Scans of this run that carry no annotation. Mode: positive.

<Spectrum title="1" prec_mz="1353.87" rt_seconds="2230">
<mzs>105.0340 134.0602 249.0660 250.0695 364.1077 382.1170 383.1213 384.1248 438.0771</mzs>
<intensities>20 5 23 6 3 100 42 8 3</intensities>
</Spectrum>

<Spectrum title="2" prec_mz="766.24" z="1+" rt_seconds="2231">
<mzs>95.0497 105.0339 106.0373 134.0602 135.0635 249.0660 250.0695 251.0724 338.1287 339.1319 364.1079 365.1115 366.1143 382.1187 383.1217 384.1246 385.1274</mzs>
<intensities>3 100 36 25 10 56 49 17 3 5 4 7 4 49 91 59 10</intensities>
</Spectrum>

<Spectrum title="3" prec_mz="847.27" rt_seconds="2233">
<mzs>105.0340 210.0763 225.0661 242.1025 249.0665 382.1189 383.1221</mzs>
<intensities>6 100 33 8 5 11 4</intensities>
</Spectrum>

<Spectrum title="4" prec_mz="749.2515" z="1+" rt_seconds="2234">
<mzs>105.0340 120.0811 134.0602 249.0661 368.1390 369.1428 382.1188 383.1222</mzs>
<intensities>24 10 5 33 100 9 35 4</intensities>
</Spectrum>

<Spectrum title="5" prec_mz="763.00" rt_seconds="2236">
<mzs>105.0340 134.0603 249.0662 338.1286 364.1081 382.1187 383.1222</mzs>
<intensities>65 17 59 5 8 100 5</intensities>
</Spectrum>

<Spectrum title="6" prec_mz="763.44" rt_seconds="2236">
<mzs>105.0340 106.0374 134.0603 249.0661 250.0696 338.1287 364.1081 382.1187 383.1222</mzs>
<intensities>71 4 19 64 8 5 8 100 21</intensities>
</Spectrum>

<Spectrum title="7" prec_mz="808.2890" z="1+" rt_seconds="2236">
<mzs>105.0340 134.0603 249.0661 382.1186 383.1222</mzs>
<intensities>20 4 18 100 9</intensities>
</Spectrum>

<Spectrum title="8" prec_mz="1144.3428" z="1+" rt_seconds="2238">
<mzs>105.0340 134.0603 249.0661 338.1281 364.1080 382.1174 383.1224</mzs>
<intensities>36 10 37 4 6 100 11</intensities>
</Spectrum>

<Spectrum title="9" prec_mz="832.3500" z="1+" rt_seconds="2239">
<mzs>86.0970 105.0340 134.0602 249.0661 338.1291 364.1088 382.1187 383.1219</mzs>
<intensities>4 44 9 39 3 4 100 11</intensities>
</Spectrum>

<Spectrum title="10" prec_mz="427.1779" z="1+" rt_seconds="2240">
<mzs>105.0340 106.0373 134.0602 249.0661 250.0695 338.1286 364.1077 382.1186 383.1220</mzs>
<intensities>76 4 19 66 7 6 7 100 14</intensities>
</Spectrum>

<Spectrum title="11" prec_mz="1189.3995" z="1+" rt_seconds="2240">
<mzs>105.0340 134.0603 249.0661 382.1180 383.1217</mzs>
<intensities>15 3 15 100 12</intensities>
</Spectrum>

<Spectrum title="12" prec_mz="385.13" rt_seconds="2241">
<mzs>95.0498 105.0340 106.0374 106.0657 107.0382 107.0408 134.0603 135.0636 136.0668 249.0663 250.0697 251.0725 252.0749 340.1355 366.1142 367.1165 385.1279</mzs>
<intensities>4 100 71 3 8 11 34 30 6 26 63 67 9 6 17 3 11</intensities>
</Spectrum>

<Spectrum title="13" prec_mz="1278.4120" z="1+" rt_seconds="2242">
<mzs>105.0341 155.0858 173.0964 174.0997 191.1069 192.1103 249.0662 345.1117 377.1388 382.1188 383.1221 481.1507</mzs>
<intensities>7 8 94 5 100 5 8 3 5 36 4 12</intensities>
</Spectrum>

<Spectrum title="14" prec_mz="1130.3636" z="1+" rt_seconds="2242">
<mzs>105.0340 120.0812 134.0603 249.0661 364.1080 368.1385 369.1427 382.1185 383.1219</mzs>
<intensities>24 7 5 36 4 100 10 78 9</intensities>
</Spectrum>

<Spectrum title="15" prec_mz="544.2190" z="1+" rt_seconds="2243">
<mzs>74.0485 97.0655 105.0340 120.0812 127.1119 139.1789 154.1387 155.1066 173.0964 174.0998 175.1124 191.1069 192.1105 221.1538 249.0665 256.0789 267.0773 278.0416 282.9139 319.9469 322.1095 342.2361 363.1207 368.1396 369.1433 382.1175 497.2642 521.4785</mzs>
<intensities>4 4 9 4 5 4 4 4 91 8 7 100 4 6 19 5 4 4 5 5 4 4 5 55 5 6 4 4</intensities>
</Spectrum>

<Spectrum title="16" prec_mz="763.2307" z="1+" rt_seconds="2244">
<mzs>105.0340 134.0603 249.0662 250.0697 338.1288 364.1081 382.1188 383.1221</mzs>
<intensities>64 17 61 4 5 7 100 10</intensities>
</Spectrum>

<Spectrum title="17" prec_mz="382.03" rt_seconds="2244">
<mzs>105.0341 134.0603 249.0663 250.0696 338.1286 364.1083</mzs>
<intensities>100 38 84 4 4 11</intensities>
</Spectrum>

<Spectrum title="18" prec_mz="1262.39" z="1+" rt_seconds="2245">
<mzs>95.0497 105.0340 134.0603 249.0661 250.0696 338.1283 364.1076 382.1178 383.1219</mzs>
<intensities>4 39 10 39 7 4 5 100 30</intensities>
</Spectrum>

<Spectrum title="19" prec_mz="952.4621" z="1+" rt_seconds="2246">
<mzs>72.0816 105.0340 134.0602 191.1075 249.0662 270.1855 338.1286 355.2018 364.1078 369.2535 382.1188 383.1223</mzs>
<intensities>7 37 8 3 35 11 4 7 5 4 100 9</intensities>
</Spectrum>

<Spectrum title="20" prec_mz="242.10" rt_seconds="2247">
<mzs>95.0861 182.0967 184.1123 196.1123 200.1073 210.0763 211.0797 225.0661 225.0946</mzs>
<intensities>3 9 7 11 5 100 6 9 6</intensities>
</Spectrum>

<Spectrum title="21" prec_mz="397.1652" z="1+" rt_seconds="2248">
<mzs>105.0341 107.0498 120.0449 121.0289 173.0965 191.1071 225.0914 249.0664 257.1175 265.0865 277.0865 291.1384 309.1490 319.1333 320.1368 337.1436 353.0925 379.1543 380.1036 381.0876</mzs>
<intensities>100 33 9 23 20 30 8 16 4 16 7 11 10 27 4 22 9 4 5 5</intensities>
</Spectrum>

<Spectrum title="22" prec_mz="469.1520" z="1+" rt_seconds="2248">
<mzs>86.0971 88.0765 95.0497 105.0341 106.0374 120.0449 120.0812 160.0760 162.0918 235.0759 248.0815 249.0662 250.0696 260.0822 261.0901 262.0980 263.0699 264.0770 267.1128 286.0979 303.1244 305.1035 352.1080 353.0919 380.1032 381.1069 382.1187 390.1243</mzs>
<intensities>8 4 4 100 4 4 4 5 4 6 4 68 7 15 10 5 5 23 3 4 32 4 4 4 22 4 5 7</intensities>
</Spectrum>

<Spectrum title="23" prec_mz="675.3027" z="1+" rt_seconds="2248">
<mzs>59.0501 155.0859 157.0499 173.0965 174.1000 191.1070 192.1103 245.0832 382.1191</mzs>
<intensities>13 4 14 78 5 100 7 9 6</intensities>
</Spectrum>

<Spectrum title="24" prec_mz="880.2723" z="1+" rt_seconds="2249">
<mzs>105.0340 134.0603 173.0964 191.1069 249.0661 338.1285 364.1080 382.1187 383.1223</mzs>
<intensities>56 14 8 12 50 4 8 100 8</intensities>
</Spectrum>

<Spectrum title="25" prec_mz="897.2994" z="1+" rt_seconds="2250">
<mzs>105.0340 173.0963 174.0997 191.1068 192.1102 249.0661 382.1187 481.1505</mzs>
<intensities>4 66 3 100 4 3 12 4</intensities>
</Spectrum>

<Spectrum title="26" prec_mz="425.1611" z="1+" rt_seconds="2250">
<mzs>69.0707 105.0340 106.0374 121.0288 134.0603 135.0635 175.1119 203.0342 249.0663 250.0698 251.0712 251.1070 263.0702 265.0864 279.0657 291.0653 292.0733 293.0813 303.1235 307.0966 309.0762 319.1332 337.0706 357.0870 365.1118 382.1182 383.1223 384.1253</mzs>
<intensities>16 100 34 8 26 12 17 18 47 59 29 21 7 13 11 10 16 12 6 26 10 10 7 14 11 9 53 17</intensities>
</Spectrum>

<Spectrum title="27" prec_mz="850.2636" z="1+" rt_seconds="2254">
<mzs>105.0341 160.0759 162.0918 249.0662 250.0697 260.0824 261.0902 262.0978 264.0771 286.0977 303.1244 304.1082 304.1275 352.1076 353.0921 368.1404 380.1034 381.1065 382.1190 383.1231 390.1240 425.1619</mzs>
<intensities>64 3 5 78 5 14 7 4 24 5 42 4 3 5 6 3 100 9 23 4 9 9</intensities>
</Spectrum>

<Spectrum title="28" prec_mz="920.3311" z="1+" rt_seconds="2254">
<mzs>105.0340 130.0655 134.0603 160.0759 173.0963 191.1069 196.1119 208.0759 222.0915 249.0662 250.0697 308.0922 329.1171 338.1299 362.1382 363.1466 364.1075 371.1028 379.1443 382.1189 383.0978 383.1233 407.1398 425.1504 437.1510 449.1519 453.1457 521.2081</mzs>
<intensities>45 5 10 11 6 5 4 7 9 39 3 3 4 4 11 4 5 10 9 100 3 13 7 7 4 4 8 9</intensities>
</Spectrum>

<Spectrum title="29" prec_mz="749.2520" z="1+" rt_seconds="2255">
<mzs>105.0341 120.0812 134.0603 249.0663 364.1087 368.1395 369.1427 382.1190 383.1226</mzs>
<intensities>28 9 6 38 3 100 10 44 5</intensities>
</Spectrum>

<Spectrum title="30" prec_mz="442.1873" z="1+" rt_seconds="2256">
<mzs>69.0707 173.0966 175.1123 203.0342 233.0962 235.0757 247.0758 251.1070 263.0706 263.1074 264.0742 275.0706 277.0865 279.0659 279.1020 281.0814 289.0498 291.0657 293.0813 295.0971 307.0969 308.0997 319.0601 321.0758 331.1328 332.1362 351.0858 357.1125</mzs>
<intensities>60 8 13 9 11 9 8 9 90 8 9 60 8 9 21 8 15 8 10 13 100 11 15 22 84 13 11 15</intensities>
</Spectrum>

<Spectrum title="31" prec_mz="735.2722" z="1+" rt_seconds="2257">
<mzs>120.0812 249.0662 368.1393 369.1429</mzs>
<intensities>9 13 100 14</intensities>
</Spectrum>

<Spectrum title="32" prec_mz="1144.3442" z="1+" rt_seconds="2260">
<mzs>95.0498 105.0340 134.0603 249.0662 338.1298 364.1079 382.1188 383.1224</mzs>
<intensities>3 31 7 34 3 5 100 11</intensities>
</Spectrum>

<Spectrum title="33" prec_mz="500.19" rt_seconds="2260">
<mzs>145.1013 155.0857 173.0963 174.0997 191.1068 192.1102 329.1174 387.1228</mzs>
<intensities>3 10 85 20 100 25 3 3</intensities>
</Spectrum>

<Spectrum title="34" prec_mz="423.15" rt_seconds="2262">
<mzs>105.0340 134.0603 173.0964 175.0869 249.0661 250.0698 317.1176 338.1285 364.1079 382.1187 383.1222</mzs>
<intensities>100 27 14 10 88 7 6 5 11 51 7</intensities>
</Spectrum>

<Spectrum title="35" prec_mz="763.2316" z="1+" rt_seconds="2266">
<mzs>105.0341 134.0604 249.0663 250.0698 338.1288 364.1079 368.1396 382.1190 383.1223</mzs>
<intensities>65 17 60 3 5 9 4 100 11</intensities>
</Spectrum>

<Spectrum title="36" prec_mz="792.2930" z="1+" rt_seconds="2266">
<mzs>120.0813 249.0663 368.1390 369.1432</mzs>
<intensities>10 14 100 12</intensities>
</Spectrum>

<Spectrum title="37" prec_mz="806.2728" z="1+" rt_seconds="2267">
<mzs>105.0340 134.0602 249.0661 250.0698 338.1286 347.1277 364.1078 382.1186 383.1222</mzs>
<intensities>70 19 61 5 5 3 9 100 12</intensities>
</Spectrum>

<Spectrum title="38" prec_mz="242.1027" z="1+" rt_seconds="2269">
<mzs>95.0862 158.0602 168.0810 182.0967 196.1124 200.1072 201.1106 210.0763 210.0909 211.0799 225.0660</mzs>
<intensities>4 3 6 21 5 9 3 100 15 6 9</intensities>
</Spectrum>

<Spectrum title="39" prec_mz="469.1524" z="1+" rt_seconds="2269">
<mzs>105.0340 106.0374 146.0238 160.0759 162.0916 175.1120 176.1152 233.0714 248.0822 249.0662 250.0695 260.0822 261.0901 262.0981 264.0771 286.0980 303.1243 304.1080 304.1275 305.1037 352.1081 353.0927 380.1033 381.1071 390.1239</mzs>
<intensities>100 5 3 6 5 4 3 4 4 88 9 13 9 4 23 3 34 4 4 3 5 4 34 7 7</intensities>
</Spectrum>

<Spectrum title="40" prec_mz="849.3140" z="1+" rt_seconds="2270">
<mzs>175.1120 176.1154 203.0342 275.0706 281.0810 293.0812 307.0967 309.0758 331.1328 347.1277 365.1387 368.1396 389.1385 393.1337</mzs>
<intensities>100 5 8 5 3 3 18 3 18 3 3 13 4 5</intensities>
</Spectrum>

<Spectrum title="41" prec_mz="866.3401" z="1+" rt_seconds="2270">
<mzs>175.1121 176.1154 203.0343 237.0914 253.0864 263.0708 265.0864 275.0707 281.0813 291.0656 293.0814 307.0969 309.0762 319.0604 323.0918 331.1330 337.0708 347.1280 363.1598 365.1385 368.1397 369.0973 375.1234 389.1388 393.1340</mzs>
<intensities>100 5 11 4 12 7 4 4 20 5 10 19 18 4 7 21 10 5 3 3 27 19 3 3 9</intensities>
</Spectrum>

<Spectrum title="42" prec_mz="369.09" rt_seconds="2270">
<mzs>91.0549 105.0341 120.0812 121.0845 130.0654 234.0790 249.0662 250.0696 277.0849 323.1177 324.1211 350.1291 351.1128 352.1165</mzs>
<intensities>5 16 63 7 4 6 100 25 14 10 4 3 12 6</intensities>
</Spectrum>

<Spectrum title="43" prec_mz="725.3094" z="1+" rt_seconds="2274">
<mzs>120.0811 198.1280 249.0661 368.1391 369.1426</mzs>
<intensities>7 11 11 100 14</intensities>
</Spectrum>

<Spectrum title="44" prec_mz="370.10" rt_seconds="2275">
<mzs>91.0549 105.0340 106.0373 120.0811 121.0844 130.0652 131.0688 235.0832 249.0661 250.0696 251.0723 263.0708 277.0844 278.0883 308.1271 324.1212 351.1328 352.1161 353.1194</mzs>
<intensities>5 19 8 57 29 4 4 3 54 100 13 4 5 13 3 15 3 19 5</intensities>
</Spectrum>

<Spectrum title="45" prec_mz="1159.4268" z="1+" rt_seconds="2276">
<mzs>120.0811 249.0661 368.1380 369.1429</mzs>
<intensities>6 12 100 11</intensities>
</Spectrum>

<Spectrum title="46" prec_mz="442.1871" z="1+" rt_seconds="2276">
<mzs>175.1121 176.1153 203.0341 235.0757 237.0913 253.0863 263.0706 265.0864 275.0705 281.0812 291.0656 293.0811 295.0966 307.0967 309.0760 319.0602 319.1330 323.0913 331.1328 337.0706 347.1280 368.1395 369.0971 425.1606</mzs>
<intensities>100 7 11 6 5 19 10 6 7 24 9 9 3 15 18 5 4 7 12 8 4 10 7 3</intensities>
</Spectrum>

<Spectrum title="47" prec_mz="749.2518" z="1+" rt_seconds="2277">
<mzs>105.0340 120.0812 134.0603 249.0661 338.1283 364.1082 368.1393 369.1428 382.1188 383.1218</mzs>
<intensities>39 9 7 45 3 4 100 10 56 5</intensities>
</Spectrum>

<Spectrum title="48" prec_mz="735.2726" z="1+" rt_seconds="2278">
<mzs>120.0811 249.0661 368.1383 369.1429</mzs>
<intensities>9 13 100 13</intensities>
</Spectrum>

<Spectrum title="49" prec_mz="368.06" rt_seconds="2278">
<mzs>91.0549 105.0340 120.0811 130.0654 234.0791 249.0661 250.0696 277.0849 323.1179 350.1288 351.1127</mzs>
<intensities>4 15 59 5 5 100 7 15 13 4 16</intensities>
</Spectrum>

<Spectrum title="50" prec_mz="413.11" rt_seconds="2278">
<mzs>105.0340 106.0373 120.0812 249.0662 353.0920 368.1393 369.1426</mzs>
<intensities>100 3 7 13 6 78 7</intensities>
</Spectrum>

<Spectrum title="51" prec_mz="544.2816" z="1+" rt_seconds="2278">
<mzs>105.0339 120.0811 249.0660 368.1393 369.1425</mzs>
<intensities>4 10 16 100 17</intensities>
</Spectrum>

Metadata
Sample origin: Aspergillus terreus
Instrument: Q Exactive
Study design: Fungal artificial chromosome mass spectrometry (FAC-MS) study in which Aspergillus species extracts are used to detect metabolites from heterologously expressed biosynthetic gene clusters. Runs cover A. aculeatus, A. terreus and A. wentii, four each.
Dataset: FAC-MS A terreus
Accession: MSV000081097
